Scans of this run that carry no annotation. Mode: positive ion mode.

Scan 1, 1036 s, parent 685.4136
'205.122','44' '269.191','22' '271.206','12' '297.184','62' '298.184','16' '299.201','39' '315.195','100' '316.197','28' '317.210','35' '335.219','26'

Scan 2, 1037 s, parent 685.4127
'205.122','31' '269.188','28' '271.203','17' '297.184','73' '298.188','23' '299.199','37' '315.196','100' '316.200','32' '317.207','38' '335.221','17'

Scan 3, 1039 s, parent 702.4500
'205.123','24' '269.182','14' '297.186','44' '299.199','32' '315.194','100' '316.203','16' '317.210','43' '333.202','28' '335.216','40' '336.219','13'

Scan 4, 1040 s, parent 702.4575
'205.125','32' '269.184','13' '297.181','49' '299.196','33' '315.195','100' '316.200','20' '317.207','55' '318.218','15' '333.204','22' '335.224','28'

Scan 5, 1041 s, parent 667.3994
'187.112','35' '205.120','60' '269.187','30' '297.182','99' '299.198','74' '315.193','100' '316.194','32' '317.209','61' '333.202','24' '335.215','31'

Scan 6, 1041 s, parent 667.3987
'149.059','17' '187.112','22' '205.121','35' '269.186','32' '271.203','21' '297.182','81' '298.189','17' '299.199','53' '315.195','100' '317.209','45'

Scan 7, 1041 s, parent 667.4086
'187.107','32' '205.126','45' '269.193','29' '271.204','26' '297.187','88' '298.192','18' '299.202','44' '315.197','100' '316.191','18' '317.208','61'

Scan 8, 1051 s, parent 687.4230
'187.109','11' '205.123','47' '271.204','35' '281.189','18' '299.201','100' '300.206','32' '317.210','81' '318.214','27' '335.220','51' '336.226','12'

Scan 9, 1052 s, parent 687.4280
'205.124','32' '253.192','12' '271.207','25' '281.189','16' '299.200','77' '300.201','19' '317.209','100' '318.213','27' '335.218','51' '336.223','10'

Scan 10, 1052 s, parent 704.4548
'149.060','9' '187.114','10' '205.121','15' '271.203','16' '299.200','62' '300.200','15' '317.209','100' '318.215','20' '335.220','78' '336.223','24'

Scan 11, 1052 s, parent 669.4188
'149.060','13' '159.116','18' '205.122','47' '271.207','40' '281.192','18' '299.200','100' '300.209','25' '317.212','94' '318.214','17' '335.223','35'

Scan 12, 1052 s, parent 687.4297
'187.112','10' '205.121','28' '271.205','23' '281.189','17' '299.200','100' '300.204','21' '317.211','85' '318.213','25' '335.221','55' '336.221','12'

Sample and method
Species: Eremophila glutinosa
Instrument: micrOTOF-Q II
Run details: setting: eremean; material: leaf extract; phylogenetic clade: h12
Dataset: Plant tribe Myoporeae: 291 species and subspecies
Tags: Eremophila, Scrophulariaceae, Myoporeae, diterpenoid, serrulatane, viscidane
